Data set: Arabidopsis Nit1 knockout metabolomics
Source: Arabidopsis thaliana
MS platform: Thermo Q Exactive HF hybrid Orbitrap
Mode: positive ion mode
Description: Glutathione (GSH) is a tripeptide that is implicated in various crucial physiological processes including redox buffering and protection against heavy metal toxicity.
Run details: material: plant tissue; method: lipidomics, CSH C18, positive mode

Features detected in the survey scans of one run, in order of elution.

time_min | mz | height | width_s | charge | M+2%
0.72 | 363.2620 | 1.4e6 | 1 | - | -
0.72 | 428.3849 | 1.3e6 | 1 | - | -
0.72 | 343.2270 | 8.2e5 | 3 | 1 | -
0.72 | 244.2062 | 5.5e5 | 2 | - | -
0.72 | 427.3532 | 4.7e5 | 3 | 1 | -
0.72 | 409.3429 | 4.4e5 | 2 | 1 | -
0.73 | 420.2747 | 1.6e6 | 2 | 1 | -
0.73 | 448.3061 | 7.0e5 | 2 | 1 | -
0.73 | 200.2375 | 6.7e5 | 2 | - | -
0.73 | 425.2303 | 6.6e5 | 2 | - | -
0.74 | 214.2525 | 2.4e6 | 2 | 1 | -
0.75 | 509.2726 | 1.2e6 | 2 | - | -
0.75 | 504.3169 | 8.0e5 | 2 | - | -
0.75 | 149.0599 | 6.4e5 | 2 | - | -
0.75 | 332.1495 | 5.0e5 | 2 | - | -
0.75 | 352.2847 | 4.9e5 | 2 | - | -
0.75 | 599.4101 | 4.5e6 | 1 | - | -
0.75 | 378.2906 | 2.1e6 | 2 | - | -
0.75 | 423.3584 | 1.9e6 | 2 | - | -
0.75 | 230.2480 | 1.6e6 | 2 | - | -
0.75 | 295.2270 | 1.1e6 | 2 | - | -
0.75 | 181.1224 | 1.0e6 | 2 | - | -
0.75 | 313.2376 | 9.6e5 | 2 | - | -
0.75 | 292.2273 | 8.5e5 | 1 | - | -
0.75 | 358.2955 | 7.6e5 | 2 | 1 | -
0.75 | 305.2114 | 6.6e5 | 2 | - | -
0.75 | 301.2165 | 6.2e5 | 1 | - | -
0.75 | 293.2112 | 6.1e5 | 2 | - | -
0.75 | 289.2164 | 6.0e5 | 2 | - | -
0.75 | 357.1475 | 5.8e5 | 2 | - | -
0.75 | 360.3112 | 5.7e5 | 1 | - | -
0.75 | 297.2428 | 5.4e5 | 2 | - | -
0.75 | 316.2848 | 5.0e5 | 2 | - | -
0.75 | 335.2201 | 4.9e5 | 2 | - | -
0.75 | 276.1989 | 4.8e5 | 2 | - | -
0.75 | 300.2536 | 4.6e5 | 2 | - | -
0.75 | 253.2164 | 4.6e5 | 3 | - | -
0.75 | 288.2535 | 4.5e5 | 2 | - | -
0.75 | 453.3690 | 4.4e5 | 1 | - | -
0.75 | 633.4155 | 4.4e5 | 2 | 1 | -
